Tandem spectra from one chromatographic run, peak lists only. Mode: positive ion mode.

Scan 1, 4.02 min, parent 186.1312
peak_list = [(89.043,5),(100.050,6),(120.982,5),(127.093,9),(128.097,5),(145.108,11),(161.092,4),(163.116,100),(164.096,4),(164.121,14),(167.118,3),(181.126,77),(182.131,11),(186.131,95)]

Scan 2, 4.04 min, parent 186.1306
peak_list = [(75.022,7),(79.020,2),(103.058,3),(107.053,4),(117.077,8),(121.072,3),(127.095,9),(128.095,3),(128.949,3),(144.991,3),(145.111,6),(162.104,3),(163.115,100),(164.119,6),(181.126,29),(182.131,4),(183.121,3),(186.131,99)]

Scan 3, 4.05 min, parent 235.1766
peak_list = [(86.096,10),(150.939,8),(159.024,3),(175.119,5),(205.076,4),(207.150,3),(229.941,3),(235.180,100)]

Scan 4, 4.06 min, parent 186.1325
peak_list = [(99.063,4),(107.048,4),(125.097,4),(127.096,16),(139.114,8),(145.106,24),(163.116,100),(164.117,19),(177.019,2),(181.127,37),(182.136,15),(183.128,3),(186.133,92)]

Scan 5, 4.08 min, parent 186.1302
peak_list = [(75.023,2),(87.022,3),(89.050,4),(97.996,4),(99.064,6),(117.071,4),(127.093,8),(135.088,2),(145.101,15),(146.106,3),(163.115,100),(164.116,5),(165.111,3),(167.104,3),(167.142,3),(181.126,26),(186.130,67)]

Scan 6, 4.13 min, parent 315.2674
peak_list = [(184.055,7),(212.204,100),(213.207,9),(252.104,5),(253.143,5),(257.115,10),(262.055,13),(267.058,9),(279.190,7),(297.244,9),(313.168,8),(313.202,8),(315.266,30)]

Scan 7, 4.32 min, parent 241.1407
peak_list = [(82.946,14),(99.077,14),(152.023,12),(155.107,4),(224.128,11),(225.136,11),(241.143,100)]

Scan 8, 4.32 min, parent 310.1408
peak_list = [(127.078,12),(133.105,15),(135.074,7),(148.109,33),(167.114,9),(170.097,14),(275.202,6),(276.047,7),(310.145,100)]

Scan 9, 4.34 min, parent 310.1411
peak_list = [(148.114,100),(149.113,49),(167.035,39),(170.051,64),(178.943,44),(219.139,17),(247.038,38)]

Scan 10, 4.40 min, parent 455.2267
peak_list = [(97.105,9),(161.055,7),(183.101,10),(189.111,8),(207.147,7),(211.091,5),(225.075,5),(239.081,7),(245.139,9),(267.127,7),(280.074,6),(283.132,7),(309.151,11),(318.148,5),(341.183,6),(433.201,6),(434.257,5),(455.229,100)]

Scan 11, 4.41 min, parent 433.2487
peak_list = [(98.991,15),(147.120,13),(159.008,10),(181.051,11),(203.079,12),(227.129,36),(245.140,100),(246.146,10),(247.151,11),(263.156,9),(303.190,15),(343.185,10),(410.011,11),(413.166,8),(414.297,9),(415.235,61),(416.138,14),(416.238,15)]

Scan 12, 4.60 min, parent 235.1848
peak_list = [(86.097,12),(87.099,3),(206.973,1),(235.182,100)]

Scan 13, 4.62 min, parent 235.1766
peak_list = [(86.095,100),(196.978,21)]

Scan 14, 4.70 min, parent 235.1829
peak_list = [(86.097,11),(165.073,8),(192.936,6),(229.989,5),(235.183,100)]

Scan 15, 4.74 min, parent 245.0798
peak_list = [(201.113,69),(205.025,78),(207.176,100)]

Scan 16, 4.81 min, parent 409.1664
peak_list = [(123.039,10),(168.077,5),(181.055,7),(193.917,5),(197.115,5),(221.159,5),(237.103,6),(245.123,7),(277.232,6),(285.043,5),(308.098,4),(309.157,4),(335.091,7),(340.139,11),(357.020,5),(359.245,6),(391.167,6),(409.163,100)]

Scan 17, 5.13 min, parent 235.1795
peak_list = [(86.096,17),(157.094,4),(235.182,100)]

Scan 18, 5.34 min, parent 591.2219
peak_list = [(137.059,28),(145.061,13),(160.050,9),(171.082,14),(189.092,26),(201.093,22),(203.106,24),(205.064,14),(209.075,12),(213.113,14),(247.060,100),(272.101,9),(327.142,17),(327.170,24),(369.072,12),(409.167,16),(459.202,11),(556.368,12)]

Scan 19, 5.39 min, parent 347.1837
peak_list = [(155.989,9),(160.981,11),(172.940,12),(190.944,14),(249.217,14),(250.113,11),(307.215,13),(309.297,16),(311.250,8),(312.263,13),(327.305,10),(328.319,8),(329.265,7),(331.206,11),(341.132,21),(342.128,9),(343.143,7),(347.183,100)]

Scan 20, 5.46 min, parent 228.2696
peak_list = [(151.036,6),(177.014,8),(194.194,4),(228.271,100)]

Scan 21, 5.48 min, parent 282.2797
peak_list = [(85.106,13),(111.119,12),(190.109,5),(198.856,8),(217.194,10),(252.269,23),(253.279,12),(263.226,10),(264.272,9),(265.278,8),(282.276,100)]

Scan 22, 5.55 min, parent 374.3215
peak_list = [(119.054,2),(160.116,2),(171.007,3),(237.107,3),(245.080,3),(255.233,100),(256.236,21)]

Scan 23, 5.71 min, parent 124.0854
peak_list = [(84.959,9),(124.087,100)]

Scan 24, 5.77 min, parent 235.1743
peak_list = [(86.095,100),(137.131,16),(177.013,16),(203.945,12),(206.007,16),(230.893,20)]

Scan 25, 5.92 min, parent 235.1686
peak_list = [(86.097,100),(125.032,48),(125.939,64),(189.164,55),(210.970,72),(219.149,76)]

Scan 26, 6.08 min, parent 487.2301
peak_list = [(222.974,17),(224.969,10),(226.164,14),(239.146,19),(296.248,13),(389.307,12),(407.332,9),(419.172,21),(419.197,16),(420.176,25),(424.185,9),(429.036,9),(443.212,10),(444.193,12),(451.353,12),(460.200,12),(485.417,10),(487.232,100)]

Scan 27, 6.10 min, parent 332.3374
peak_list = [(91.058,29),(106.046,13),(119.086,100),(119.122,3),(124.091,10),(212.239,24),(214.246,14),(271.087,7),(295.322,5),(308.122,3),(312.325,12),(313.343,12),(317.181,8),(330.110,4),(330.335,20)]

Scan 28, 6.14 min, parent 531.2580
peak_list = [(164.928,13),(193.088,12),(224.083,8),(235.197,12),(246.146,11),(265.099,14),(300.963,8),(321.112,8),(384.156,9),(407.282,10),(421.182,9),(427.310,12),(451.369,20),(516.260,8),(529.070,10),(529.142,8),(529.375,8),(531.262,100)]

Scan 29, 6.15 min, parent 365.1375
peak_list = [(127.077,100),(272.876,57),(279.105,95),(327.189,71),(328.232,20)]

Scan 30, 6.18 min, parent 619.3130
peak_list = [(227.928,3),(229.926,3),(246.919,3),(248.911,3),(267.943,3),(274.941,3),(287.944,4),(311.954,4),(331.954,4),(351.961,4),(393.966,4),(413.979,4),(455.992,3),(477.988,5),(499.362,5),(540.005,12),(558.020,5),(619.311,100)]

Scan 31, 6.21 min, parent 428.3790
peak_list = [(97.100,2),(121.101,2),(309.275,100),(310.280,21),(426.216,3)]

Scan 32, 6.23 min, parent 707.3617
peak_list = [(89.061,5),(195.117,5),(227.129,4),(229.102,3),(239.086,5),(249.930,5),(259.143,3),(277.221,3),(393.100,3),(396.183,4),(459.282,5),(587.410,15),(588.409,8),(605.418,4),(606.428,3),(627.482,5),(673.355,4),(707.359,100)]

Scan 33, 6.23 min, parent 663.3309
peak_list = [(161.098,3),(187.148,2),(239.084,5),(309.285,3),(321.944,3),(349.185,3),(386.070,2),(444.311,3),(478.990,3),(543.386,12),(559.392,3),(562.413,3),(583.431,3),(583.468,4),(584.438,3),(611.419,3),(661.443,8),(663.338,100)]

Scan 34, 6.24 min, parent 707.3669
peak_list = [(221.146,5),(253.107,4),(267.132,3),(271.193,4),(273.191,5),(281.103,3),(282.184,3),(397.251,4),(458.298,3),(459.276,4),(587.427,12),(588.414,7),(597.288,4),(603.427,3),(627.466,7),(628.463,4),(657.045,4),(707.362,100)]

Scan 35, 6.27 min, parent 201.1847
peak_list = [(101.062,3),(103.080,24),(107.051,6),(112.053,7),(117.092,12),(125.094,7),(143.985,8),(194.057,7),(201.187,100)]

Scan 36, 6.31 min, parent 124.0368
peak_list = [(106.071,100),(124.038,63)]

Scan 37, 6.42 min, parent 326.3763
peak_list = [(109.103,4),(118.002,2),(184.102,2),(186.220,2),(195.174,3),(238.130,2),(269.136,3),(284.256,2),(285.132,1),(291.268,2),(303.277,5),(324.323,10),(326.381,100)]

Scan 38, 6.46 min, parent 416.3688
peak_list = [(132.102,3),(133.104,5),(157.079,2),(165.093,3),(165.132,4),(167.032,3),(195.094,4),(207.176,3),(271.152,5),(283.261,3),(289.216,4),(297.215,2),(297.284,3),(311.295,31),(312.293,6),(333.200,3),(395.183,5),(416.375,100)]

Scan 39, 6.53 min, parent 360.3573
peak_list = [(106.054,2),(119.085,20),(120.091,5),(197.076,3),(240.274,6),(242.289,3),(281.151,3),(281.252,5),(285.238,3),(300.264,4),(321.203,4),(321.243,3),(327.278,2),(343.149,4),(343.282,3),(360.362,100)]

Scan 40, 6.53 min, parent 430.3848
peak_list = [(95.085,2),(311.295,100),(312.299,30),(313.303,8),(430.389,84)]

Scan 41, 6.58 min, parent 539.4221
peak_list = [(89.048,21),(133.089,25),(141.089,18),(169.188,17),(177.115,100),(181.068,20),(213.222,18),(221.141,51),(223.167,23),(227.143,17),(257.254,19),(321.245,23),(371.228,31),(372.225,17),(433.298,18),(439.216,17),(505.362,23),(537.514,16)]

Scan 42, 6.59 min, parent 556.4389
peak_list = [(99.117,10),(118.090,7),(133.087,17),(143.113,8),(167.122,7),(177.117,16),(214.228,7),(257.270,10),(265.053,8),(286.069,7),(301.274,18),(323.260,9),(386.181,7),(496.372,8),(539.314,7),(539.418,34),(540.416,10),(556.436,100)]

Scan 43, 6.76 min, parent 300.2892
peak_list = [(80.949,9),(163.145,8),(185.155,10),(219.116,7),(227.089,7),(237.217,9),(240.246,6),(256.259,6),(257.149,9),(258.007,3),(263.240,5),(300.286,100)]

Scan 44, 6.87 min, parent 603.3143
peak_list = [(118.092,4),(119.087,3),(133.085,3),(137.095,2),(165.166,4),(177.106,4),(215.090,4),(239.088,3),(284.267,3),(307.178,4),(310.127,3),(349.155,3),(425.327,2),(483.373,7),(524.428,3),(600.362,2),(601.392,3),(603.317,100)]

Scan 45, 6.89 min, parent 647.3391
peak_list = [(118.087,1),(195.061,1),(211.100,2),(239.091,1),(283.268,2),(295.227,1),(300.150,1),(339.261,1),(341.187,1),(409.315,1),(411.355,1),(466.287,1),(512.204,1),(527.388,7),(528.390,3),(567.377,2),(645.421,1),(647.343,100)]

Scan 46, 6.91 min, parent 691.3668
peak_list = [(101.094,1),(223.137,2),(239.089,2),(243.113,1),(271.146,1),(333.172,1),(345.282,1),(414.272,1),(415.249,1),(451.250,1),(467.307,1),(501.365,1),(571.426,8),(572.419,8),(572.460,2),(591.438,2),(611.472,1),(691.366,100)]

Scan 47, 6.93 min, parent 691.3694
peak_list = [(177.110,2),(227.065,1),(239.078,1),(262.140,1),(287.146,2),(311.304,1),(371.236,1),(437.195,1),(452.316,1),(571.419,12),(572.423,6),(573.429,2),(590.428,1),(591.434,1),(591.474,2),(611.435,1),(612.423,1),(691.366,100)]

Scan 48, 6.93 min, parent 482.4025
peak_list = [(91.079,16),(132.072,13),(177.104,16),(189.122,15),(221.150,13),(233.085,10),(255.233,9),(271.268,19),(283.174,22),(299.081,10),(363.215,11),(421.369,10),(424.350,9),(445.117,13),(453.315,10),(465.382,100),(466.385,25),(467.321,10)]

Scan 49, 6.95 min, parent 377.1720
peak_list = [(89.061,35),(107.065,19),(133.088,24),(141.168,22),(167.087,25),(177.121,20),(183.205,8),(189.162,7),(195.127,100),(263.157,17),(271.258,22),(315.192,21),(316.154,23),(375.188,8),(375.249,26),(375.321,13),(377.168,67)]

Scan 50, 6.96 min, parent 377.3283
peak_list = [(89.061,41),(107.069,16),(123.077,15),(151.093,14),(177.112,15),(193.160,16),(195.124,62),(255.229,11),(271.265,14),(307.376,15),(315.187,10),(349.269,13),(357.297,14),(361.219,11),(375.298,15),(377.331,100)]

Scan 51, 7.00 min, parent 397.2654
peak_list = [(107.071,100),(119.090,12),(187.032,20),(191.182,13),(197.154,8),(213.160,7),(229.186,9),(255.215,8),(260.838,11),(296.297,8),(313.191,8),(317.306,13),(339.250,5),(354.988,6),(379.332,16),(381.322,9),(395.203,11),(395.372,8)]

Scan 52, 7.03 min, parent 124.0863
peak_list = [(107.058,7),(124.088,100)]

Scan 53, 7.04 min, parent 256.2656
peak_list = [(102.090,4),(114.090,5),(163.082,5),(191.992,3),(210.005,3),(213.941,4),(215.129,4),(224.262,3),(254.184,3),(256.264,100)]

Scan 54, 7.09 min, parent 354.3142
peak_list = [(99.063,12),(101.042,5),(117.073,4),(123.119,4),(140.090,5),(145.103,4),(147.082,5),(149.100,7),(291.045,4),(313.208,5),(313.287,25),(331.302,100),(332.302,36),(333.307,5),(337.273,4),(338.220,5),(338.333,4),(349.309,4)]

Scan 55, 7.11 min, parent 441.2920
peak_list = [(151.093,22),(210.123,9),(211.235,7),(229.196,10),(231.215,12),(235.244,12),(241.150,10),(271.170,6),(299.294,7),(307.160,16),(313.166,6),(329.244,7),(361.336,100),(362.343,17),(363.348,8),(394.351,7),(419.326,6),(439.711,5)]

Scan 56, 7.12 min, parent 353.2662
peak_list = [(95.013,4),(131.085,2),(185.135,3),(208.069,3),(243.093,2),(272.145,1),(286.259,1),(289.288,2),(300.055,2),(313.297,3),(331.301,19),(332.323,2),(349.313,4),(350.320,2),(351.174,2),(351.208,2),(353.270,100)]

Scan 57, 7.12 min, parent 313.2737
peak_list = [(95.085,10),(97.099,9),(99.077,6),(125.127,10),(135.042,15),(171.158,9),(195.171,10),(228.127,7),(255.117,6),(257.241,6),(273.201,9),(281.041,7),(299.063,10),(300.053,8),(301.049,6),(311.140,6),(311.220,9),(313.277,100)]

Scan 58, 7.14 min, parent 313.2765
peak_list = [(135.046,10),(150.137,13),(161.100,17),(162.093,16),(175.096,10),(215.116,17),(225.038,15),(227.023,19),(249.193,4),(257.247,17),(283.038,8),(297.267,7),(299.058,12),(311.158,10),(313.272,100)]

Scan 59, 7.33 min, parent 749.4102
peak_list = [(133.087,2),(151.093,2),(187.105,2),(221.136,2),(235.126,2),(240.165,2),(269.149,2),(284.116,2),(311.295,2),(537.425,2),(600.476,2),(629.456,7),(630.462,3),(648.466,2),(649.475,2),(708.020,2),(746.397,3),(749.408,100)]

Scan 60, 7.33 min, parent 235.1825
peak_list = [(86.096,8),(195.942,11),(235.179,100)]

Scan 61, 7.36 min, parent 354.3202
peak_list = [(99.061,8),(113.081,12),(129.071,8),(135.090,7),(191.178,9),(250.273,10),(295.182,6),(311.304,13),(313.297,11),(314.308,9),(331.302,79),(332.303,50),(333.302,12),(335.288,7),(349.331,10),(350.320,8),(352.204,8),(354.319,100)]

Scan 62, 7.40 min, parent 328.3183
peak_list = [(197.077,64),(256.265,85),(309.203,56),(311.317,100),(313.258,27),(326.271,66)]

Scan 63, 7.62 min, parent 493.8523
peak_list = [(89.060,78),(131.072,18),(133.084,100),(177.112,95),(221.138,44),(225.257,19),(232.129,30),(269.284,21),(276.155,23),(313.313,29),(333.190,42),(373.213,37),(377.214,27),(481.260,30),(482.867,27),(485.339,79),(485.843,49),(493.859,39)]

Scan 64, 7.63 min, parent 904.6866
peak_list = [(115.111,29),(117.123,6),(133.086,12),(157.094,5),(173.154,24),(174.149,7),(177.106,10),(231.194,18),(333.164,6),(337.220,6),(480.193,6),(505.297,5),(521.359,7),(544.315,6),(596.316,5),(661.406,5),(902.556,6),(904.694,100)]

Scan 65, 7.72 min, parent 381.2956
peak_list = [(168.034,20),(185.016,100),(266.143,97),(291.193,64),(303.144,75),(303.314,84),(323.141,34),(363.363,82)]

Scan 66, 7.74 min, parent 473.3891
peak_list = [(95.090,13),(101.097,13),(117.104,16),(133.067,15),(163.148,12),(173.164,11),(217.160,10),(218.155,9),(233.124,11),(249.281,9),(268.236,13),(313.277,44),(314.273,16),(418.298,14),(430.373,9),(455.372,100),(456.378,49),(471.379,13)]

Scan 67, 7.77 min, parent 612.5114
peak_list = [(89.057,9),(133.086,15),(177.111,16),(265.164,4),(267.200,4),(268.125,4),(271.271,3),(317.180,3),(371.228,4),(381.346,3),(411.332,4),(421.349,4),(425.223,3),(455.369,3),(593.419,3),(595.478,33),(596.475,9),(612.505,100)]

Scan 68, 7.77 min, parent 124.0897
peak_list = [(123.093,6),(123.952,4),(124.035,11),(124.085,100)]

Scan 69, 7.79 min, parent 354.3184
peak_list = [(97.103,6),(107.053,5),(117.072,7),(117.094,4),(168.096,7),(196.073,7),(230.146,4),(245.227,4),(251.274,7),(296.285,8),(313.293,29),(314.303,9),(329.281,5),(331.305,93),(332.308,39),(349.315,14),(350.310,8),(354.321,100)]

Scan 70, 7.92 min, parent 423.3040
peak_list = [(125.028,7),(175.141,20),(223.129,8),(255.207,10),(323.246,5),(347.209,7),(369.221,5),(375.262,7),(405.364,5),(421.225,8),(421.347,10),(423.310,100)]

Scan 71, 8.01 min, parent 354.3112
peak_list = [(95.013,5),(97.097,4),(131.084,4),(177.132,4),(189.130,7),(201.138,5),(225.259,4),(233.199,4),(264.956,4),(284.289,4),(294.177,4),(296.293,4),(313.291,13),(314.288,6),(331.304,100),(332.306,27),(349.311,5),(351.324,5)]

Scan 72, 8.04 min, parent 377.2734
peak_list = [(149.024,100),(150.028,22),(151.073,2),(167.035,29),(168.038,5),(169.038,3),(203.096,14),(209.066,4),(237.110,17),(308.190,7),(311.771,3),(321.234,8),(358.257,6),(375.270,9)]

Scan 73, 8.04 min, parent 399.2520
peak_list = [(89.058,3),(95.051,1),(95.087,1),(123.116,2),(127.072,1),(189.016,3),(189.106,1),(195.145,1),(213.159,1),(234.077,1),(259.095,4),(296.300,1),(307.191,1),(312.175,1),(329.173,5),(331.182,1),(383.327,2),(399.248,100)]

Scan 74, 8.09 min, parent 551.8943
peak_list = [(89.062,15),(97.100,18),(111.117,17),(125.130,17),(133.087,100),(175.098,16),(177.115,27),(221.140,29),(283.175,31),(341.343,40),(377.220,13),(378.221,14),(385.367,19),(481.248,17),(543.368,16),(544.379,14),(549.384,17),(551.894,14)]

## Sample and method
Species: Homo sapiens
Mass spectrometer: maXis
Preparation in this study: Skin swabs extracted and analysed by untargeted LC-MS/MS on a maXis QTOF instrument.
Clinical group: healthy
Material: skin swab
Study: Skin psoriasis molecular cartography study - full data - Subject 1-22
